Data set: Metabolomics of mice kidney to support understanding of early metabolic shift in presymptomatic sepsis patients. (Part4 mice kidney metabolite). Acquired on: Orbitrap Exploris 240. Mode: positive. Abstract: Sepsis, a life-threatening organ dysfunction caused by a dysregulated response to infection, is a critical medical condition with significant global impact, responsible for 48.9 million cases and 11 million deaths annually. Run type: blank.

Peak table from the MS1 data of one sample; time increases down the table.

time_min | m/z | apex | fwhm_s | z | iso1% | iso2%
4.03 | 484.742 | 3.6e4 | 3 | - | - | -
4.03 | 273.108 | 3.1e4 | 5 | - | - | -
4.03 | 499.373 | 3.0e4 | 4 | - | - | -
4.03 | 574.930 | 3.0e4 | 3 | 2 | 76 | -
4.03 | 373.218 | 2.8e4 | 4 | - | - | -
4.03 | 359.223 | 2.7e4 | 4 | - | - | -
4.03 | 361.041 | 2.6e4 | 5 | - | - | -
4.03 | 577.317 | 2.5e4 | 4 | - | - | -
4.03 | 717.466 | 2.5e4 | 3 | - | - | -
4.04 | 381.233 | 3.2e4 | 4 | - | - | -
4.04 | 264.071 | 2.8e4 | 8 | - | - | -
4.04 | 530.814 | 2.8e4 | 3 | - | - | -
4.04 | 458.942 | 2.5e4 | 7 | - | - | -
4.04 | 226.117 | 2.4e4 | 5 | - | - | -
4.05 | 241.083 | 9.0e4 | 6 | - | - | -
4.06 | 140.152 | 3.0e5 | 6 | - | - | -
4.06 | 94.147 | 1.8e5 | 6 | - | - | -
4.08 | 139.146 | 5.3e4 | 5 | - | - | -
4.09 | 93.140 | 2.4e4 | 6 | - | - | -
4.10 | 252.144 | 9.1e4 | 19 | - | - | -
4.13 | 346.009 | 2.5e4 | 27 | - | - | -
4.16 | 481.725 | 3.8e4 | 26 | - | - | -
4.17 | 484.828 | 1.1e5 | 41 | 1 | 20 | 13
4.17 | 96.982 | 4.7e4 | 45 | - | - | -
4.17 | 94.065 | 4.6e4 | 6 | - | - | -
4.17 | 181.951 | 3.5e4 | 86 | - | - | -
4.17 | 482.835 | 3.4e4 | 10 | - | - | -
4.17 | 281.876 | 2.6e4 | 16 | - | - | -
4.17 | 180.967 | 2.6e4 | 12 | - | - | -
4.17 | 97.966 | 2.5e4 | 13 | - | - | -
4.19 | 162.956 | 2.1e5 | 119 | - | - | -
4.19 | 462.825 | 1.1e5 | 18 | 1 | 19 | 19
4.19 | 163.940 | 8.5e4 | 121 | - | - | -
4.19 | 470.812 | 6.6e4 | 23 | - | - | -
4.19 | 480.836 | 4.4e4 | 14 | - | - | -
4.19 | 81.954 | 4.3e4 | 42 | - | - | -
4.19 | 488.822 | 3.6e4 | 16 | - | - | -
4.19 | 171.169 | 3.5e4 | 27 | - | - | -
4.19 | 463.808 | 2.8e4 | 12 | - | - | -
4.19 | 471.795 | 2.5e4 | 14 | - | - | -
4.19 | 309.870 | 2.4e4 | 11 | - | - | -
4.20 | 119.959 | 1.2e5 | 4 | - | - | -
4.20 | 294.908 | 3.8e4 | 35 | - | - | -
4.21 | 314.314 | 4.5e4 | 233 | - | - | -
4.22 | 240.123 | 3.2e4 | 8 | - | - | -
4.22 | 460.830 | 2.7e4 | 16 | - | - | -
4.23 | 114.091 | 2.4e5 | 10 | - | - | -
4.23 | 295.892 | 6.2e4 | 71 | - | - | -
4.23 | 381.801 | 5.9e4 | 58 | - | - | -
4.23 | 400.800 | 4.3e4 | 58 | - | - | -
4.23 | 418.811 | 2.9e4 | 48 | - | - | -
4.25 | 363.790 | 5.9e4 | 84 | - | - | -
4.25 | 467.801 | 5.8e4 | 37 | - | - | -
4.25 | 125.032 | 2.8e4 | 20 | - | - | -
4.25 | 145.954 | 2.8e4 | 47 | - | - | -
4.25 | 266.873 | 2.6e4 | 86 | - | - | -
4.26 | 254.139 | 1.3e5 | 6 | 1 | 17 | -
4.26 | 103.050 | 9.2e4 | 12 | - | - | -
4.27 | 84.044 | 2.7e5 | 182 | - | - | -
4.27 | 118.966 | 1.6e5 | 39 | - | - | -
4.27 | 119.090 | 6.6e4 | 245 | - | - | -
4.28 | 99.055 | 2.5e4 | 84 | - | - | -
4.28 | 115.087 | 2.4e4 | 24 | - | - | -
4.29 | 148.977 | 1.6e5 | 83 | - | - | -
4.29 | 225.126 | 9.2e4 | 7 | - | - | -
4.29 | 324.053 | 4.1e4 | 6 | - | - | -
4.29 | 675.251 | 3.3e4 | 3 | - | - | -
4.29 | 102.972 | 2.7e4 | 21 | - | - | -
4.29 | 279.055 | 2.7e4 | 8 | - | - | -
4.29 | 277.881 | 2.4e4 | 79 | - | - | -
4.30 | 73.969 | 2.7e5 | 9 | - | - | -
4.30 | 123.055 | 7.9e4 | 341 | - | - | -
4.30 | 178.123 | 3.9e4 | 13 | - | - | -
4.31 | 165.055 | 3.8e4 | 7 | - | - | -
4.34 | 181.026 | 3.6e4 | 3 | - | - | -
4.34 | 101.107 | 2.8e4 | 18 | - | - | -
4.35 | 152.107 | 4.3e5 | 5 | 1 | 11 | -
4.35 | 113.060 | 1.8e5 | 61 | - | - | -
4.35 | 75.044 | 1.0e5 | 13 | - | - | -
4.35 | 124.039 | 3.1e4 | 89 | - | - | -
4.35 | 142.098 | 2.5e4 | 11 | - | - | -
4.36 | 119.070 | 6.6e4 | 13 | - | - | -
4.36 | 93.055 | 4.9e4 | 13 | - | - | -
4.36 | 184.118 | 4.5e4 | 12 | - | - | -
4.36 | 205.047 | 3.9e4 | 11 | - | - | -
4.37 | 146.118 | 4.3e5 | 10 | 1 | 8 | -
4.37 | 121.040 | 3.8e4 | 4 | - | - | -
4.40 | 86.096 | 4.9e4 | 81 | - | - | -
4.41 | 150.091 | 4.1e4 | 9 | - | - | -
4.42 | 89.964 | 4.7e5 | 61 | - | - | -
4.42 | 237.221 | 3.1e4 | 87 | - | - | -
4.46 | 431.819 | 8.2e4 | 73 | - | - | -
4.46 | 114.055 | 4.8e4 | 86 | - | - | -
4.46 | 260.879 | 2.9e4 | 38 | - | - | -
4.48 | 192.159 | 2.8e4 | 13 | - | - | -
4.48 | 100.039 | 2.6e4 | 88 | - | - | -
4.54 | 511.200 | 6.3e4 | 3 | - | - | -
4.54 | 206.121 | 2.4e4 | 14 | - | - | -
4.57 | 130.050 | 3.6e4 | 30 | - | - | -
4.60 | 88.076 | 2.9e5 | 24 | - | - | -
4.60 | 464.723 | 5.2e4 | 86 | - | - | -
4.60 | 268.154 | 4.5e4 | 10 | - | - | -
4.60 | 166.086 | 2.8e4 | 30 | - | - | -
4.61 | 241.128 | 3.1e4 | 14 | - | - | -
4.63 | 96.044 | 1.4e5 | 31 | - | - | -
4.63 | 112.050 | 1.1e5 | 12 | - | - | -
4.63 | 109.076 | 3.3e4 | 34 | - | - | -
4.64 | 370.295 | 2.8e4 | 71 | - | - | -
4.65 | 485.811 | 5.8e4 | 82 | - | - | -
4.65 | 266.139 | 4.2e4 | 16 | - | - | -
4.65 | 152.057 | 2.7e4 | 19 | - | - | -
4.65 | 110.096 | 2.4e4 | 32 | - | - | -
4.65 | 150.055 | 2.4e4 | 18 | - | - | -
4.66 | 210.112 | 1.9e5 | 9 | 1 | 11 | -
4.66 | 136.062 | 9.8e4 | 24 | - | - | -
4.67 | 168.066 | 2.8e4 | 33 | - | - | -
4.69 | 202.180 | 2.6e5 | 8 | 1 | 12 | -
4.69 | 129.052 | 3.8e4 | 17 | - | - | -
4.70 | 422.804 | 3.6e4 | 84 | - | - | -
4.71 | 94.065 | 6.3e4 | 7 | - | - | -
4.71 | 88.021 | 4.8e4 | 244 | - | - | -
4.71 | 124.097 | 3.1e4 | 20 | - | - | -
4.71 | 282.170 | 2.8e4 | 12 | - | - | -
4.72 | 250.144 | 1.6e5 | 9 | 1 | 16 | -
4.72 | 194.113 | 1.4e5 | 7 | - | - | -
4.73 | 252.123 | 1.9e5 | 9 | 1 | 15 | -
4.73 | 185.165 | 4.1e4 | 5 | - | - | -
4.75 | 123.092 | 1.1e5 | 25 | - | - | -
4.75 | 163.061 | 4.0e4 | 10 | - | - | -
4.75 | 134.081 | 3.1e4 | 91 | - | - | -
4.75 | 263.110 | 2.9e4 | 12 | - | - | -
4.75 | 253.216 | 2.7e4 | 128 | - | - | -
4.76 | 158.154 | 1.6e5 | 14 | 1 | 12 | -
4.76 | 172.170 | 7.1e4 | 8 | - | - | -
4.76 | 135.044 | 5.6e4 | 8 | - | - | -
4.76 | 121.040 | 5.1e4 | 15 | - | - | -
4.76 | 195.115 | 2.6e4 | 6 | - | - | -
4.78 | 159.013 | 9.8e4 | 112 | - | - | -
4.78 | 139.050 | 7.8e4 | 20 | - | - | -
4.80 | 264.123 | 3.7e4 | 11 | - | - | -
4.80 | 85.101 | 3.0e4 | 244 | - | - | -
4.81 | 114.066 | 1.3e5 | 25 | - | - | -
4.81 | 166.123 | 2.4e4 | 10 | - | - | -
4.82 | 236.128 | 3.2e5 | 12 | 1 | 12 | -
4.83 | 192.087 | 4.2e4 | 11 | - | - | -
4.84 | 217.068 | 1.4e5 | 17 | - | - | -
4.84 | 143.081 | 2.6e4 | 78 | - | - | -
4.87 | 163.123 | 2.8e4 | 14 | - | - | -
4.89 | 177.076 | 7.8e4 | 19 | - | - | -
4.91 | 227.128 | 3.3e4 | 85 | - | - | -
4.91 | 157.047 | 2.7e4 | 23 | - | - | -
4.92 | 160.108 | 3.9e4 | 14 | - | - | -
4.94 | 238.144 | 3.0e5 | 15 | - | - | -
4.95 | 117.055 | 1.3e5 | 22 | - | - | -
4.95 | 178.123 | 1.1e5 | 11 | 1 | 16 | -
4.95 | 81.070 | 3.4e4 | 244 | - | - | -
4.97 | 181.107 | 3.6e4 | 14 | - | - | -
4.97 | 156.138 | 2.8e4 | 22 | - | - | -
4.98 | 168.102 | 3.6e4 | 13 | - | - | -
5.00 | 166.072 | 2.6e4 | 19 | - | - | -
5.01 | 266.139 | 2.4e4 | 26 | - | - | -
5.04 | 282.170 | 6.9e4 | 7 | - | - | -
5.05 | 199.128 | 5.9e4 | 4 | - | - | -
5.05 | 110.060 | 2.4e4 | 82 | - | - | -
5.08 | 150.112 | 2.5e4 | 58 | - | - | -
5.09 | 261.073 | 4.1e4 | 15 | - | - | -
5.09 | 122.974 | 3.6e4 | 44 | - | - | -
5.09 | 183.102 | 3.5e4 | 60 | - | - | -
5.10 | 224.122 | 1.1e5 | 34 | - | - | -
5.10 | 254.160 | 2.8e4 | 25 | - | - | -
5.11 | 86.060 | 7.3e4 | 177 | - | - | -
5.11 | 160.990 | 2.6e4 | 5 | - | - | -
5.12 | 70.065 | 3.1e4 | 72 | - | - | -
5.15 | 89.060 | 4.0e5 | 5 | 1 | 6 | -
5.17 | 141.000 | 4.2e4 | 87 | - | - | -
5.17 | 300.290 | 3.2e4 | 69 | - | - | -
5.17 | 201.123 | 2.4e4 | 97 | - | - | -
5.18 | 187.155 | 4.9e4 | 6 | - | - | -
5.18 | 129.055 | 2.7e4 | 31 | - | - | -
5.18 | 495.741 | 2.5e4 | 62 | - | - | -
5.20 | 236.128 | 2.9e5 | 9 | 1 | 15 | -
5.20 | 104.071 | 4.4e4 | 87 | - | - | -
5.20 | 132.102 | 3.6e4 | 89 | - | - | -
5.20 | 106.086 | 2.9e4 | 50 | - | - | -
5.22 | 215.093 | 8.8e4 | 351 | - | - | -
5.23 | 168.123 | 7.0e4 | 10 | - | - | -
5.23 | 102.091 | 4.7e4 | 79 | - | - | -
5.23 | 98.060 | 3.4e4 | 56 | - | - | -
5.23 | 431.778 | 2.7e4 | 57 | - | - | -
5.24 | 89.060 | 4.0e5 | 7 | - | - | -
5.24 | 173.078 | 9.7e4 | 11 | - | - | -
5.24 | 136.076 | 2.7e4 | 101 | - | - | -
5.25 | 372.257 | 3.0e4 | 17 | - | - | -
5.25 | 83.049 | 2.4e4 | 45 | - | - | -
5.27 | 165.031 | 2.6e5 | 8 | 1 | 6 | -
5.27 | 264.160 | 5.2e4 | 4 | - | - | -
5.28 | 245.100 | 4.7e5 | 23 | 1 | 10 | -
5.28 | 127.015 | 2.5e4 | 6 | - | - | -
5.29 | 131.070 | 1.1e5 | 11 | - | - | -
5.29 | 240.144 | 9.5e4 | 7 | - | - | -
